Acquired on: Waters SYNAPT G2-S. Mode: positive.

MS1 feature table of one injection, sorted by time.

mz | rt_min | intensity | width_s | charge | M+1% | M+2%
551.321 | 21.67 | 3.1e2 | 2 | - | - | -
562.316 | 21.67 | 3.0e2 | 11 | - | - | -
702.536 | 21.67 | 5.7e2 | 1 | 1 | 30 | -
230.248 | 21.67 | 4.1e2 | 2 | - | - | -
370.294 | 21.67 | 3.8e2 | 3 | - | - | -
435.234 | 21.67 | 3.0e2 | 2 | - | - | -
294.218 | 21.68 | 4.6e2 | 3 | - | - | -
628.499 | 21.68 | 3.6e2 | 2 | - | - | -
563.426 | 21.69 | 3.4e2 | 7 | - | - | -
489.268 | 21.69 | 3.6e2 | 3 | - | - | -
503.309 | 21.69 | 3.3e2 | 2 | - | - | -
538.379 | 21.69 | 3.2e2 | 3 | - | - | -
341.274 | 21.69 | 3.0e2 | 4 | - | - | -
639.389 | 21.69 | 3.9e2 | 6 | - | - | -
552.378 | 21.69 | 3.9e2 | 3 | - | - | -
333.326 | 21.69 | 3.2e2 | 3 | - | - | -
395.268 | 21.70 | 3.9e2 | 2 | - | - | -
551.330 | 21.71 | 5.2e2 | 3 | - | - | -
550.318 | 21.71 | 5.1e2 | 4 | - | - | -
341.272 | 21.71 | 4.6e2 | 3 | - | - | -
503.325 | 21.71 | 4.1e2 | 7 | - | - | -
297.047 | 21.71 | 4.0e2 | 5 | - | - | -
410.790 | 21.71 | 3.8e2 | 2 | - | - | -
158.997 | 21.72 | 4.6e2 | 2 | - | - | -
353.358 | 21.72 | 3.1e2 | 2 | - | - | -
426.077 | 21.72 | 5.1e2 | 9 | - | - | -
356.068 | 21.72 | 3.7e2 | 4 | - | - | -
537.378 | 21.72 | 3.0e2 | 5 | - | - | -
434.097 | 21.73 | 3.1e2 | 7 | - | - | -
564.333 | 21.73 | 3.4e2 | 4 | - | - | -
425.301 | 21.73 | 3.1e2 | 1 | - | - | -
457.355 | 21.73 | 5.1e2 | 2 | - | - | -
657.211 | 21.74 | 3.3e2 | 2 | - | - | -
454.440 | 21.74 | 4.9e2 | 3 | - | - | -
659.514 | 21.74 | 3.4e2 | 2 | - | - | -
427.409 | 21.75 | 5.5e2 | 2 | - | - | -
584.473 | 21.75 | 5.2e2 | 7 | - | - | -
550.315 | 21.75 | 4.9e2 | 6 | - | - | -
466.818 | 21.75 | 4.1e2 | 3 | - | - | -
645.535 | 21.75 | 3.7e2 | 3 | - | - | -
347.315 | 21.75 | 3.6e2 | 5 | - | - | -
407.221 | 21.76 | 5.1e2 | 4 | - | - | -
256.965 | 21.76 | 4.0e2 | 5 | - | - | -
245.066 | 21.76 | 3.6e2 | 2 | - | - | -
496.422 | 21.76 | 5.3e2 | 2 | - | - | -
545.404 | 21.76 | 3.6e2 | 3 | - | - | -
479.268 | 21.76 | 3.1e2 | 3 | - | - | -
489.267 | 21.76 | 3.3e2 | 7 | - | - | -
564.323 | 21.76 | 3.2e2 | 2 | - | - | -
240.234 | 21.77 | 5.3e2 | 5 | - | - | -
98.962 | 21.77 | 4.0e2 | 4 | - | - | -
639.383 | 21.77 | 4.0e2 | 3 | - | - | -
363.287 | 21.77 | 3.5e2 | 2 | - | - | -
427.072 | 21.77 | 3.0e2 | 8 | - | - | -
540.447 | 21.78 | 4.8e2 | 5 | - | - | -
570.452 | 21.78 | 3.8e2 | 1 | - | - | -
452.323 | 21.78 | 4.1e2 | 3 | - | - | -
336.346 | 21.78 | 3.9e2 | 3 | - | - | -
504.325 | 21.78 | 3.2e2 | 1 | - | - | -
563.425 | 21.78 | 3.0e2 | 3 | - | - | -
191.056 | 21.79 | 3.3e2 | 4 | - | - | -
563.354 | 21.79 | 3.3e2 | 1 | - | - | -
544.304 | 21.79 | 4.4e2 | 7 | - | - | -
519.317 | 21.79 | 4.0e2 | 2 | 1 | 33 | -
452.396 | 21.79 | 4.0e2 | 3 | - | - | -
614.476 | 21.79 | 3.5e2 | 2 | - | - | -
158.014 | 21.79 | 3.4e2 | 2 | - | - | -
588.387 | 21.79 | 3.2e2 | 6 | - | - | -
429.286 | 21.80 | 3.4e2 | 1 | - | - | -
333.337 | 21.80 | 3.1e2 | 3 | - | - | -
551.890 | 21.80 | 4.1e2 | 3 | - | - | -
354.354 | 21.80 | 3.2e2 | 2 | - | - | -
487.297 | 21.80 | 3.1e2 | 2 | - | - | -
603.403 | 21.80 | 4.5e2 | 4 | - | - | -
457.345 | 21.80 | 4.4e2 | 1 | - | - | -
329.315 | 21.80 | 3.9e2 | 2 | - | - | -
633.388 | 21.81 | 5.3e2 | 6 | - | - | -
347.313 | 21.81 | 4.1e2 | 1 | - | - | -
454.437 | 21.81 | 5.9e2 | 4 | - | - | -
404.304 | 21.81 | 4.7e2 | 1 | - | - | -
501.381 | 21.81 | 4.5e2 | 3 | - | - | -
478.259 | 21.81 | 3.6e2 | 1 | - | - | -
373.314 | 21.81 | 3.8e2 | 3 | - | - | -
221.030 | 21.81 | 3.1e2 | 2 | - | - | -
628.500 | 21.82 | 5.1e2 | 2 | 1 | 35 | -
395.762 | 21.82 | 4.3e2 | 5 | - | - | -
452.819 | 21.82 | 3.5e2 | 3 | - | - | -
564.331 | 21.82 | 3.2e2 | 7 | - | - | -
294.693 | 21.82 | 3.2e2 | 5 | - | - | -
332.229 | 21.82 | 4.6e2 | 4 | - | - | -
373.258 | 21.82 | 4.1e2 | 4 | - | - | -
451.821 | 21.82 | 3.9e2 | 1 | - | - | -
268.266 | 21.82 | 3.4e2 | 1 | - | - | -
356.069 | 21.83 | 3.6e2 | 1 | - | - | -
544.311 | 21.83 | 3.0e2 | 1 | - | - | -
434.235 | 21.83 | 5.1e2 | 4 | 1 | 44 | -
348.326 | 21.83 | 5.0e2 | 4 | - | - | -
672.528 | 21.83 | 3.8e2 | 5 | - | - | -
595.352 | 21.83 | 3.3e2 | 4 | - | - | -
639.377 | 21.83 | 3.3e2 | 1 | - | - | -
468.125 | 21.83 | 4.0e2 | 3 | - | - | -
544.849 | 21.83 | 3.7e2 | 3 | - | - | -
159.971 | 21.83 | 3.3e2 | 4 | - | - | -
307.313 | 21.83 | 3.2e2 | 3 | - | - | -
317.700 | 21.83 | 3.0e2 | 5 | - | - | -
614.486 | 21.86 | 4.9e2 | 6 | - | - | -
563.425 | 21.86 | 4.9e2 | 2 | - | - | -
588.378 | 21.86 | 4.7e2 | 11 | - | - | -
337.355 | 21.86 | 4.0e2 | 3 | - | - | -
372.105 | 21.86 | 3.8e2 | 9 | - | - | -
497.427 | 21.86 | 3.1e2 | 2 | - | - | -
550.321 | 21.87 | 4.1e2 | 7 | - | - | -
490.406 | 21.87 | 3.4e2 | 3 | - | - | -
373.099 | 21.87 | 3.1e2 | 8 | - | - | -
427.077 | 21.87 | 3.4e2 | 5 | - | - | -
347.314 | 21.87 | 3.5e2 | 9 | - | - | -
283.051 | 21.88 | 3.9e2 | 9 | - | - | -
702.535 | 21.88 | 3.8e2 | 9 | - | - | -
444.349 | 21.88 | 3.7e2 | 2 | - | - | -
544.380 | 21.88 | 3.4e2 | 5 | - | - | -
433.262 | 21.89 | 3.2e2 | 4 | - | - | -
507.320 | 21.89 | 4.9e2 | 3 | - | - | -
395.103 | 21.89 | 4.0e2 | 1 | - | - | -
427.073 | 21.89 | 3.3e2 | 9 | - | - | -
367.370 | 21.89 | 3.0e2 | 7 | - | - | -
329.317 | 21.90 | 5.6e2 | 5 | - | - | -
282.052 | 21.90 | 4.7e2 | 7 | - | - | -
519.318 | 21.90 | 3.6e2 | 3 | - | - | -
410.795 | 21.90 | 3.5e2 | 3 | - | - | -
353.055 | 21.90 | 5.6e2 | 5 | - | - | -
479.263 | 21.90 | 3.0e2 | 7 | - | - | -
373.316 | 21.91 | 3.9e2 | 2 | - | - | -
545.342 | 21.91 | 3.9e2 | 1 | - | - | -
452.323 | 21.91 | 3.6e2 | 2 | - | - | -
488.350 | 21.91 | 3.4e2 | 4 | - | - | -
434.234 | 21.92 | 5.5e2 | 2 | - | - | -
336.347 | 21.92 | 3.6e2 | 4 | - | - | -
327.340 | 21.92 | 3.6e2 | 3 | - | - | -
434.101 | 21.92 | 3.3e2 | 2 | - | - | -
544.309 | 21.92 | 3.1e2 | 5 | - | - | -
149.024 | 21.93 | 6.0e2 | 12 | - | - | -
501.376 | 21.93 | 4.8e2 | 4 | - | - | -
485.114 | 21.93 | 4.2e2 | 5 | - | - | -
563.348 | 21.93 | 3.5e2 | 11 | - | - | -
488.854 | 21.93 | 3.4e2 | 1 | - | - | -
332.227 | 21.93 | 3.9e2 | 7 | 2 | 42 | -
528.881 | 21.93 | 3.2e2 | 8 | 2 | 90 | -
451.321 | 21.94 | 6.0e2 | 8 | - | - | -
473.832 | 21.94 | 4.4e2 | 1 | - | - | -
545.400 | 21.94 | 3.5e2 | 4 | - | - | -
254.165 | 21.94 | 3.4e2 | 3 | - | - | -
296.196 | 21.94 | 3.1e2 | 3 | - | - | -
657.220 | 21.94 | 4.9e2 | 2 | - | - | -
562.314 | 21.94 | 3.8e2 | 2 | - | - | -
369.288 | 21.94 | 3.2e2 | 2 | - | - | -
570.462 | 21.95 | 3.8e2 | 2 | 1 | 58 | -
466.315 | 21.95 | 6.0e2 | 8 | 1 | 44 | -
550.314 | 21.95 | 4.7e2 | 2 | 1 | 46 | -
475.248 | 21.95 | 3.8e2 | 2 | - | - | -
588.373 | 21.95 | 3.6e2 | 3 | - | - | -
357.068 | 21.95 | 3.1e2 | 7 | - | - | -
519.322 | 21.96 | 5.3e2 | 19 | - | - | -
639.381 | 21.96 | 3.5e2 | 5 | - | - | -
450.346 | 21.96 | 3.5e2 | 1 | - | - | -
395.103 | 21.97 | 5.8e2 | 2 | - | - | -
356.072 | 21.97 | 5.7e2 | 11 | - | - | -
294.693 | 21.97 | 3.3e2 | 3 | - | - | -
268.264 | 21.97 | 3.2e2 | 3 | - | - | -
59.061 | 21.97 | 4.9e2 | 9 | - | - | -
370.297 | 21.97 | 3.4e2 | 2 | - | - | -
702.535 | 21.97 | 3.2e2 | 2 | - | - | -
372.103 | 21.98 | 5.4e2 | 6 | - | - | -
451.317 | 21.98 | 4.8e2 | 6 | - | - | -
672.522 | 21.98 | 3.1e2 | 6 | - | - | -
466.320 | 21.98 | 4.3e2 | 2 | - | - | -
584.475 | 21.98 | 6.0e2 | 1 | - | - | -
311.127 | 21.98 | 4.6e2 | 4 | - | - | -
282.055 | 21.98 | 4.4e2 | 2 | - | - | -
564.335 | 21.99 | 4.4e2 | 6 | - | - | -
281.295 | 21.99 | 3.5e2 | 5 | - | - | -
297.083 | 21.99 | 5.3e2 | 5 | - | - | -
433.258 | 21.99 | 4.5e2 | 4 | - | - | -
658.510 | 21.99 | 6.1e2 | 1 | 1 | 41 | -
373.259 | 21.99 | 4.7e2 | 3 | - | - | -
435.240 | 21.99 | 4.1e2 | 4 | - | - | -
410.794 | 21.99 | 4.0e2 | 2 | - | - | -
381.802 | 21.99 | 3.9e2 | 3 | - | - | -
445.122 | 21.99 | 3.4e2 | 3 | - | - | -
452.320 | 22.00 | 5.4e2 | 2 | - | - | -
395.762 | 22.00 | 4.5e2 | 6 | - | - | -
507.322 | 22.00 | 4.3e2 | 4 | - | - | -
240.234 | 22.00 | 3.7e2 | 2 | - | - | -
270.316 | 22.00 | 3.3e2 | 3 | - | - | -
519.326 | 22.00 | 3.3e2 | 2 | - | - | -
507.342 | 22.01 | 3.0e2 | 4 | - | - | -
353.056 | 22.01 | 6.0e2 | 16 | 1 | 29 | -
170.129 | 22.01 | 5.5e2 | 6 | - | - | -
468.417 | 22.01 | 3.2e2 | 1 | - | - | -
427.071 | 22.01 | 3.0e2 | 3 | - | - | -
559.386 | 22.02 | 5.2e2 | 4 | 2 | 66 | -
